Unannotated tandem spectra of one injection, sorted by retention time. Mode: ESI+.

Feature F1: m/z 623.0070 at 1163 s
ion at 185.948, 4 / ion at 269.941, 5 / ion at 287.946, 5 / ion at 289.943, 8 / ion at 290.927, 7 / ion at 331.953, 14 / ion at 332.941, 5 / ion at 333.948, 5 / ion at 351.961, 7 / ion at 352.941, 4 / ion at 373.961, 7 / ion at 391.970, 5 / ion at 393.967, 17 / ion at 413.975, 15 / ion at 415.971, 18 / ion at 455.985, 18 / ion at 457.979, 5 / ion at 475.995, 19 / ion at 477.988, 45 / ion at 540.006, 100 / ion at 541.005, 11 / ion at 558.020, 33 / ion at 559.020, 7

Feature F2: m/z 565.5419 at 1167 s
ion at 111.084, 5 / ion at 137.096, 5 / ion at 151.108, 3 / ion at 175.079, 3 / ion at 176.064, 3 / ion at 179.110, 4 / ion at 183.099, 5 / ion at 212.198, 4 / ion at 224.971, 3 / ion at 226.057, 4 / ion at 229.051, 4 / ion at 239.091, 5 / ion at 265.108, 4 / ion at 267.109, 4 / ion at 268.120, 3 / ion at 268.980, 5 / ion at 269.022, 3 / ion at 281.297, 7 / ion at 282.279, 100 / ion at 283.282, 16 / ion at 291.117, 4 / ion at 299.304, 12 / ion at 300.307, 6 / ion at 309.327, 15 / ion at 310.308, 94 / ion at 311.316, 6 / ion at 327.332, 23 / ion at 328.336, 8 / ion at 359.211, 5 / ion at 360.330, 4 / ion at 474.300, 4 / ion at 503.262, 3 / ion at 513.505, 3 / ion at 546.480, 3 / ion at 563.459, 22 / ion at 565.541, 5

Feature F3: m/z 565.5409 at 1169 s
ion at 122.066, 3 / ion at 165.087, 4 / ion at 165.167, 3 / ion at 177.170, 3 / ion at 179.097, 3 / ion at 208.106, 3 / ion at 209.076, 3 / ion at 217.155, 4 / ion at 222.081, 4 / ion at 224.129, 3 / ion at 226.103, 3 / ion at 229.048, 9 / ion at 250.107, 3 / ion at 281.297, 12 / ion at 282.279, 100 / ion at 283.282, 12 / ion at 293.166, 3 / ion at 299.309, 16 / ion at 300.309, 9 / ion at 309.331, 5 / ion at 310.310, 94 / ion at 311.317, 15 / ion at 322.302, 4 / ion at 327.333, 18 / ion at 361.219, 3 / ion at 369.000, 4 / ion at 437.179, 3 / ion at 489.315, 3 / ion at 521.248, 4 / ion at 535.011, 4 / ion at 563.462, 12 / ion at 563.599, 4

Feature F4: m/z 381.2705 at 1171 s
ion at 97.061, 11 / ion at 112.075, 9 / ion at 113.106, 8 / ion at 121.137, 11 / ion at 126.095, 26 / ion at 133.065, 8 / ion at 136.073, 9 / ion at 145.097, 7 / ion at 149.017, 10 / ion at 149.060, 13 / ion at 165.100, 9 / ion at 178.084, 9 / ion at 180.100, 24 / ion at 183.064, 7 / ion at 194.086, 13 / ion at 197.079, 10 / ion at 206.119, 9 / ion at 207.121, 10 / ion at 209.076, 7 / ion at 213.157, 16 / ion at 223.160, 8 / ion at 226.168, 8 / ion at 234.111, 23 / ion at 235.072, 9 / ion at 235.113, 9 / ion at 236.129, 16 / ion at 237.110, 12 / ion at 263.131, 14 / ion at 279.172, 23 / ion at 283.121, 9 / ion at 291.169, 29 / ion at 292.174, 26 / ion at 336.227, 100 / ion at 337.224, 20 / ion at 346.975, 7 / ion at 379.277, 10

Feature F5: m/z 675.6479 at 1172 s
ion at 97.102, 8 / ion at 109.103, 7 / ion at 114.090, 7 / ion at 125.094, 4 / ion at 135.116, 8 / ion at 149.130, 6 / ion at 156.136, 5 / ion at 167.146, 3 / ion at 170.153, 5 / ion at 184.169, 4 / ion at 191.177, 6 / ion at 198.183, 3 / ion at 205.198, 3 / ion at 212.201, 5 / ion at 219.212, 5 / ion at 226.216, 6 / ion at 240.228, 7 / ion at 254.252, 5 / ion at 268.266, 3 / ion at 303.304, 16 / ion at 304.299, 3 / ion at 321.313, 29 / ion at 322.315, 6 / ion at 338.341, 100 / ion at 339.348, 18 / ion at 340.344, 5 / ion at 673.335, 7 / ion at 673.427, 3

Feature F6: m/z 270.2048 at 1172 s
ion at 97.072, 7 / ion at 98.061, 22 / ion at 99.007, 4 / ion at 112.077, 7 / ion at 122.108, 7 / ion at 124.072, 4 / ion at 125.109, 5 / ion at 126.092, 9 / ion at 127.098, 6 / ion at 131.098, 5 / ion at 140.109, 20 / ion at 154.127, 6 / ion at 157.133, 4 / ion at 167.116, 18 / ion at 167.140, 5 / ion at 168.104, 26 / ion at 169.083, 6 / ion at 169.102, 6 / ion at 179.116, 4 / ion at 180.140, 8 / ion at 186.108, 6 / ion at 207.146, 15 / ion at 224.128, 21 / ion at 225.159, 100 / ion at 226.144, 19 / ion at 227.141, 8 / ion at 227.168, 7 / ion at 247.020, 6

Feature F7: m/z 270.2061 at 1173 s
ion at 98.060, 12 / ion at 122.094, 4 / ion at 123.082, 5 / ion at 124.088, 5 / ion at 126.093, 8 / ion at 126.142, 4 / ion at 135.081, 4 / ion at 139.079, 4 / ion at 140.108, 17 / ion at 141.103, 6 / ion at 154.122, 4 / ion at 161.131, 6 / ion at 167.117, 5 / ion at 168.102, 34 / ion at 169.089, 19 / ion at 177.092, 6 / ion at 179.114, 8 / ion at 179.137, 4 / ion at 180.097, 4 / ion at 181.139, 3 / ion at 186.113, 5 / ion at 195.134, 10 / ion at 201.104, 4 / ion at 201.164, 5 / ion at 207.153, 14 / ion at 224.130, 4 / ion at 224.214, 4 / ion at 225.123, 4 / ion at 225.159, 100 / ion at 226.159, 9 / ion at 227.172, 4 / ion at 230.144, 10

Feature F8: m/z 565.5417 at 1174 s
ion at 97.066, 4 / ion at 102.970, 4 / ion at 139.039, 4 / ion at 177.166, 3 / ion at 183.075, 4 / ion at 191.149, 4 / ion at 193.198, 4 / ion at 208.076, 3 / ion at 229.047, 11 / ion at 231.091, 3 / ion at 254.195, 3 / ion at 268.971, 4 / ion at 281.297, 11 / ion at 282.236, 3 / ion at 282.281, 78 / ion at 283.282, 24 / ion at 292.157, 4 / ion at 293.141, 3 / ion at 293.210, 3 / ion at 299.306, 13 / ion at 300.309, 8 / ion at 309.326, 15 / ion at 310.310, 100 / ion at 311.317, 21 / ion at 312.314, 7 / ion at 321.240, 5 / ion at 323.183, 6 / ion at 327.298, 4 / ion at 327.336, 8 / ion at 343.164, 4 / ion at 362.022, 3 / ion at 381.291, 3 / ion at 503.370, 5 / ion at 519.250, 3 / ion at 529.309, 4 / ion at 563.450, 6

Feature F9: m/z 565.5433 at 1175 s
ion at 97.103, 6 / ion at 103.123, 3 / ion at 153.094, 4 / ion at 164.019, 3 / ion at 173.083, 4 / ion at 219.032, 3 / ion at 229.050, 13 / ion at 238.012, 3 / ion at 269.132, 4 / ion at 281.298, 13 / ion at 282.278, 85 / ion at 283.278, 21 / ion at 289.001, 4 / ion at 299.306, 24 / ion at 309.323, 19 / ion at 310.308, 100 / ion at 311.309, 16 / ion at 312.322, 3 / ion at 317.290, 4 / ion at 322.314, 5 / ion at 327.334, 23 / ion at 328.341, 5 / ion at 333.135, 4 / ion at 357.201, 3 / ion at 360.331, 4 / ion at 361.323, 4 / ion at 395.158, 4 / ion at 410.297, 5 / ion at 415.317, 3 / ion at 449.231, 4 / ion at 472.332, 3 / ion at 477.199, 3 / ion at 477.253, 4 / ion at 562.349, 6 / ion at 563.313, 4 / ion at 563.421, 3

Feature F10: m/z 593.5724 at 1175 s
ion at 253.148, 3 / ion at 281.295, 4 / ion at 282.281, 6 / ion at 285.179, 4 / ion at 309.326, 12 / ion at 310.309, 100 / ion at 311.314, 26 / ion at 311.375, 3 / ion at 312.311, 4 / ion at 325.176, 4 / ion at 327.336, 26 / ion at 328.336, 7 / ion at 545.785, 3 / ion at 591.473, 3

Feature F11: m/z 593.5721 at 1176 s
ion at 113.058, 5 / ion at 224.195, 3 / ion at 309.327, 27 / ion at 310.309, 100 / ion at 311.313, 20 / ion at 327.333, 13 / ion at 328.344, 6 / ion at 338.341, 6 / ion at 381.290, 4

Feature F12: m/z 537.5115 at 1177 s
ion at 109.102, 4 / ion at 173.075, 4 / ion at 254.248, 4 / ion at 281.303, 8 / ion at 282.276, 100 / ion at 283.280, 14 / ion at 284.284, 3 / ion at 285.042, 11 / ion at 299.303, 15

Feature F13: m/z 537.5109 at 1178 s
ion at 121.065, 3 / ion at 254.247, 5 / ion at 267.033, 6 / ion at 281.296, 14 / ion at 282.277, 100 / ion at 283.032, 5 / ion at 283.282, 23 / ion at 285.045, 6 / ion at 299.302, 20 / ion at 461.272, 5

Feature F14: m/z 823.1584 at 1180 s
ion at 113.062, 5 / ion at 133.093, 5 / ion at 147.101, 6 / ion at 157.124, 8 / ion at 164.996, 5 / ion at 203.154, 4 / ion at 220.139, 4 / ion at 223.093, 5 / ion at 274.951, 4 / ion at 281.099, 7 / ion at 283.042, 4 / ion at 293.146, 5 / ion at 297.266, 4 / ion at 349.209, 6 / ion at 370.257, 5 / ion at 371.251, 6 / ion at 380.325, 4 / ion at 441.211, 6 / ion at 441.239, 4 / ion at 462.309, 5 / ion at 481.208, 5 / ion at 489.278, 6 / ion at 491.417, 4 / ion at 512.725, 5 / ion at 521.451, 5 / ion at 554.005, 100 / ion at 554.941, 4 / ion at 555.011, 24 / ion at 555.995, 6 / ion at 642.047, 6 / ion at 644.087, 4 / ion at 772.596, 5 / ion at 807.069, 4 / ion at 807.166, 5 / ion at 821.406, 7 / ion at 821.560, 5

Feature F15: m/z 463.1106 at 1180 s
ion at 115.076, 9 / ion at 130.069, 6 / ion at 167.060, 9 / ion at 181.113, 7 / ion at 205.041, 7 / ion at 208.035, 7 / ion at 209.016, 9 / ion at 212.029, 9 / ion at 219.024, 6 / ion at 223.061, 41 / ion at 223.112, 8 / ion at 224.063, 10 / ion at 225.045, 100 / ion at 226.046, 38 / ion at 227.032, 14 / ion at 230.004, 6 / ion at 235.141, 7 / ion at 247.010, 8 / ion at 250.137, 7 / ion at 263.190, 8 / ion at 267.991, 8 / ion at 276.093, 8 / ion at 277.133, 7 / ion at 285.006, 17 / ion at 287.084, 7 / ion at 299.062, 63 / ion at 300.064, 26 / ion at 301.059, 9 / ion at 303.031, 11 / ion at 355.067, 11 / ion at 358.061, 6 / ion at 359.018, 6 / ion at 417.300, 8 / ion at 419.194, 12 / ion at 461.290, 14 / ion at 461.363, 13

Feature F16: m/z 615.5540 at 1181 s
ion at 107.086, 69 / ion at 123.045, 100 / ion at 139.085, 51 / ion at 172.069, 52 / ion at 178.087, 58 / ion at 179.105, 58 / ion at 193.122, 64 / ion at 207.092, 49 / ion at 208.116, 49 / ion at 217.028, 51 / ion at 237.113, 66 / ion at 254.121, 49 / ion at 271.171, 58 / ion at 273.179, 58 / ion at 297.165, 75 / ion at 306.133, 58 / ion at 333.140, 49 / ion at 335.174, 73 / ion at 356.334, 55 / ion at 357.059, 55 / ion at 357.088, 49 / ion at 363.141, 66 / ion at 382.212, 60 / ion at 422.160, 54 / ion at 436.187, 61 / ion at 485.240, 55 / ion at 486.208, 52 / ion at 517.300, 63 / ion at 559.422, 52 / ion at 559.511, 57 / ion at 571.468, 54 / ion at 576.981, 50 / ion at 599.443, 56 / ion at 613.358, 54 / ion at 613.486, 54 / ion at 613.558, 52

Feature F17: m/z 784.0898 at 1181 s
ion at 99.085, 25 / ion at 127.077, 24 / ion at 127.106, 22 / ion at 135.075, 26 / ion at 136.040, 23 / ion at 141.052, 23 / ion at 151.151, 18 / ion at 157.123, 19 / ion at 167.070, 20 / ion at 169.078, 19 / ion at 184.080, 19 / ion at 211.096, 20 / ion at 214.117, 21 / ion at 215.028, 19 / ion at 231.106, 24 / ion at 254.944, 23 / ion at 271.152, 19 / ion at 275.252, 19 / ion at 279.227, 21 / ion at 283.104, 22 / ion at 286.164, 100 / ion at 289.002, 28 / ion at 307.108, 19 / ion at 313.170, 18 / ion at 347.164, 20 / ion at 349.233, 26 / ion at 403.407, 27 / ion at 429.314, 19 / ion at 447.067, 18 / ion at 470.358, 24 / ion at 483.370, 22 / ion at 554.003, 32 / ion at 567.556, 20 / ion at 574.494, 20 / ion at 608.945, 24 / ion at 616.620, 23

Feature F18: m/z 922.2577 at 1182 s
ion at 167.053, 17 / ion at 222.122, 6 / ion at 223.062, 10 / ion at 224.065, 5 / ion at 225.045, 7 / ion at 239.092, 5 / ion at 268.976, 10 / ion at 281.052, 5 / ion at 282.048, 6 / ion at 285.004, 7 / ion at 286.010, 7 / ion at 297.085, 13 / ion at 299.062, 59 / ion at 299.260, 10 / ion at 303.017, 7 / ion at 341.006, 5 / ion at 341.033, 5 / ion at 355.068, 100 / ion at 356.067, 37 / ion at 357.068, 11 / ion at 359.032, 27 / ion at 360.026, 15 / ion at 361.018, 6 / ion at 371.102, 51 / ion at 372.098, 15 / ion at 373.079, 24 / ion at 415.028, 7 / ion at 429.082, 22 / ion at 430.093, 13 / ion at 430.165, 5 / ion at 431.078, 6 / ion at 445.112, 20 / ion at 446.120, 11 / ion at 447.104, 11 / ion at 447.140, 6 / ion at 749.303, 5

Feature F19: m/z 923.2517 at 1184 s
ion at 102.072, 6 / ion at 167.053, 5 / ion at 223.063, 30 / ion at 224.066, 5 / ion at 225.053, 9 / ion at 266.997, 7 / ion at 267.041, 4 / ion at 281.048, 10 / ion at 285.012, 14 / ion at 286.013, 9 / ion at 291.153, 5 / ion at 297.077, 4 / ion at 298.079, 4 / ion at 299.062, 47 / ion at 300.063, 11 / ion at 301.055, 5 / ion at 303.014, 6 / ion at 355.069, 100 / ion at 356.069, 34 / ion at 357.066, 19 / ion at 358.063, 9 / ion at 359.027, 23 / ion at 360.028, 29 / ion at 362.988, 4 / ion at 371.100, 60 / ion at 372.098, 30 / ion at 373.075, 26 / ion at 373.106, 10 / ion at 374.083, 5 / ion at 429.087, 38 / ion at 430.086, 8 / ion at 431.082, 6 / ion at 445.115, 24 / ion at 446.126, 11 / ion at 447.123, 5 / ion at 503.101, 5

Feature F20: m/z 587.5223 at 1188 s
ion at 111.044, 52 / ion at 119.085, 57 / ion at 130.164, 38 / ion at 173.089, 38 / ion at 179.070, 40 / ion at 193.081, 37 / ion at 197.077, 100 / ion at 212.034, 40 / ion at 227.042, 36 / ion at 230.006, 44 / ion at 237.107, 55 / ion at 251.082, 43 / ion at 282.032, 42 / ion at 292.199, 39 / ion at 295.148, 39 / ion at 307.201, 50 / ion at 307.254, 41 / ion at 309.132, 88 / ion at 315.199, 44 / ion at 331.951, 39 / ion at 343.233, 49 / ion at 359.242, 40 / ion at 373.178, 44 / ion at 383.023, 42 / ion at 394.956, 35 / ion at 427.236, 52 / ion at 443.725, 37 / ion at 498.337, 42 / ion at 558.008, 68 / ion at 572.911, 58 / ion at 585.306, 71 / ion at 585.467, 36 / ion at 585.635, 37

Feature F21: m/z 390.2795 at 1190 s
ion at 95.047, 47 / ion at 97.068, 61 / ion at 111.077, 41 / ion at 123.113, 40 / ion at 142.082, 50 / ion at 142.135, 50 / ion at 149.025, 100 / ion at 163.832, 46 / ion at 167.064, 35 / ion at 207.032, 50 / ion at 210.180, 51 / ion at 260.079, 35 / ion at 273.126, 39 / ion at 279.126, 52 / ion at 298.212, 44 / ion at 309.997, 45 / ion at 324.161, 39 / ion at 329.169, 40 / ion at 329.254, 37 / ion at 333.286, 40 / ion at 334.278, 53 / ion at 374.215, 40 / ion at 387.197, 51

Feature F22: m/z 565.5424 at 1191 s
ion at 221.121, 3 / ion at 280.262, 5 / ion at 281.292, 19 / ion at 282.278, 100 / ion at 283.282, 12 / ion at 284.284, 4 / ion at 299.303, 20 / ion at 300.309, 4 / ion at 309.324, 15 / ion at 310.309, 100 / ion at 311.315, 20 / ion at 322.203, 5 / ion at 327.334, 23 / ion at 328.331, 3 / ion at 393.217, 3

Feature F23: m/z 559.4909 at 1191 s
ion at 100.077, 60 / ion at 112.154, 72 / ion at 128.952, 66 / ion at 139.077, 51 / ion at 173.075, 100 / ion at 179.102, 52 / ion at 183.086, 61 / ion at 193.093, 58 / ion at 196.052, 47 / ion at 198.865, 48 / ion at 206.048, 47 / ion at 209.075, 71 / ion at 226.050, 58 / ion at 255.110, 54 / ion at 270.971, 77 / ion at 289.179, 51 / ion at 303.068, 51 / ion at 343.218, 51 / ion at 347.058, 46 / ion at 351.137, 73 / ion at 355.068, 47 / ion at 360.025, 51 / ion at 363.195, 53 / ion at 382.274, 86 / ion at 444.203, 66 / ion at 445.357, 46 / ion at 446.320, 66 / ion at 479.098, 59 / ion at 492.294, 60 / ion at 493.328, 60 / ion at 501.192, 50 / ion at 501.235, 47 / ion at 515.294, 79 / ion at 557.487, 60

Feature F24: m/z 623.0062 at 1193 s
ion at 125.991, 8 / ion at 204.976, 4 / ion at 247.932, 6 / ion at 268.930, 4 / ion at 269.947, 4 / ion at 287.949, 5 / ion at 289.941, 7 / ion at 311.950, 5 / ion at 331.953, 13 / ion at 333.942, 8 / ion at 351.963, 11 / ion at 352.961, 5 / ion at 353.954, 7 / ion at 373.961, 5 / ion at 393.971, 32 / ion at 395.960, 6 / ion at 413.975, 22 / ion at 415.970, 17 / ion at 455.987, 27 / ion at 457.986, 14 / ion at 475.997, 21 / ion at 477.989, 49 / ion at 478.987, 8 / ion at 540.007, 100 / ion at 541.016, 14 / ion at 558.016, 39 / ion at 559.017, 6 / ion at 602.033, 4 / ion at 621.409, 4

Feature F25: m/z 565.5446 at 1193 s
ion at 281.292, 22 / ion at 282.278, 100 / ion at 283.280, 16 / ion at 299.302, 15 / ion at 300.307, 4 / ion at 309.326, 14 / ion at 310.309, 71 / ion at 311.312, 17 / ion at 327.336, 8 / ion at 328.337, 3

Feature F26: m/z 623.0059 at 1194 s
ion at 123.997, 7 / ion at 125.991, 11 / ion at 164.997, 5 / ion at 204.973, 5 / ion at 248.001, 4 / ion at 282.277, 4 / ion at 289.943, 7 / ion at 290.004, 4 / ion at 290.932, 6 / ion at 291.933, 6 / ion at 311.948, 6 / ion at 329.967, 4 / ion at 331.955, 7 / ion at 351.957, 12 / ion at 353.955, 7 / ion at 371.967, 5 / ion at 373.965, 5 / ion at 391.976, 6 / ion at 393.969, 37 / ion at 411.983, 4 / ion at 413.975, 8 / ion at 415.974, 20 / ion at 455.988, 19 / ion at 456.985, 4 / ion at 457.982, 7 / ion at 475.991, 24 / ion at 476.991, 5 / ion at 477.986, 26 / ion at 478.983, 4 / ion at 493.996, 4 / ion at 540.007, 100 / ion at 541.014, 9 / ion at 558.012, 50 / ion at 560.023, 4 / ion at 620.433, 5 / ion at 621.412, 6

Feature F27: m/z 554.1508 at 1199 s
ion at 111.035, 9 / ion at 111.079, 6 / ion at 123.043, 6 / ion at 163.073, 6 / ion at 181.087, 6 / ion at 207.044, 6 / ion at 223.062, 100 / ion at 224.061, 23 / ion at 225.043, 65 / ion at 226.042, 11 / ion at 227.032, 12 / ion at 267.002, 19 / ion at 268.972, 10 / ion at 268.994, 8 / ion at 281.049, 18 / ion at 285.010, 63 / ion at 286.007, 12 / ion at 287.007, 10 / ion at 295.111, 8 / ion at 297.086, 9 / ion at 299.059, 98 / ion at 300.061, 21 / ion at 301.062, 16 / ion at 303.022, 23 / ion at 303.188, 6 / ion at 304.015, 7 / ion at 305.117, 7 / ion at 339.041, 8 / ion at 355.068, 96 / ion at 356.069, 29 / ion at 357.081, 9 / ion at 358.074, 11 / ion at 359.031, 11 / ion at 371.105, 18 / ion at 373.083, 15 / ion at 551.629, 21

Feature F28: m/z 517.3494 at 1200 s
ion at 131.008, 24 / ion at 137.055, 13 / ion at 138.067, 19 / ion at 138.107, 15 / ion at 140.914, 20 / ion at 149.015, 18 / ion at 162.063, 24 / ion at 167.056, 24 / ion at 180.106, 16 / ion at 196.865, 14 / ion at 203.030, 13 / ion at 219.022, 13 / ion at 227.090, 16 / ion at 237.118, 13 / ion at 253.143, 13 / ion at 325.130, 13 / ion at 330.244, 18 / ion at 359.021, 14 / ion at 390.314, 13 / ion at 403.182, 14 / ion at 432.973, 18 / ion at 457.304, 13 / ion at 515.359, 100 / ion at 515.465, 20 / ion at 515.553, 13

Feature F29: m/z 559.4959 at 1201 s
ion at 123.042, 68 / ion at 124.090, 74 / ion at 127.115, 53 / ion at 129.001, 47 / ion at 131.009, 55 / ion at 167.055, 54 / ion at 168.903, 53 / ion at 173.012, 47 / ion at 187.107, 58 / ion at 203.031, 47 / ion at 219.102, 60 / ion at 221.114, 64 / ion at 226.949, 100 / ion at 235.052, 78 / ion at 237.103, 61 / ion at 239.158, 53 / ion at 251.032, 84 / ion at 265.104, 93 / ion at 275.161, 78 / ion at 281.050, 48 / ion at 285.020, 63 / ion at 293.132, 50 / ion at 296.292, 72 / ion at 300.065, 87 / ion at 302.060, 76 / ion at 316.984, 72 / ion at 345.142, 53 / ion at 357.074, 57 / ion at 357.156, 52 / ion at 393.178, 58 / ion at 485.219, 55 / ion at 501.392, 49 / ion at 518.274, 54 / ion at 556.273, 51 / ion at 557.460, 75 / ion at 557.502, 81

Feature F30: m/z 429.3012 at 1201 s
ion at 100.075, 30 / ion at 153.053, 45 / ion at 157.042, 29 / ion at 165.168, 44 / ion at 174.136, 29 / ion at 176.063, 39 / ion at 187.127, 43 / ion at 190.082, 30 / ion at 191.148, 39 / ion at 193.131, 38 / ion at 195.100, 60 / ion at 197.083, 29 / ion at 201.076, 30 / ion at 233.116, 38 / ion at 250.141, 39 / ion at 267.152, 28 / ion at 271.172, 42 / ion at 281.131, 42 / ion at 295.132, 36 / ion at 297.183, 34 / ion at 298.167, 91 / ion at 299.187, 34 / ion at 301.144, 28 / ion at 327.188, 29 / ion at 337.330, 33 / ion at 338.190, 33 / ion at 339.198, 39 / ion at 343.216, 34 / ion at 358.963, 30 / ion at 360.232, 35 / ion at 364.215, 36 / ion at 381.407, 35 / ion at 382.240, 76 / ion at 382.276, 49 / ion at 387.198, 50 / ion at 427.295, 100

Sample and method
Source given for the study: Colostethus panamansis
Acquired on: maXis
Setting: ventral skin
Medium: R2A broth
Extract: ethyl acetate
Project: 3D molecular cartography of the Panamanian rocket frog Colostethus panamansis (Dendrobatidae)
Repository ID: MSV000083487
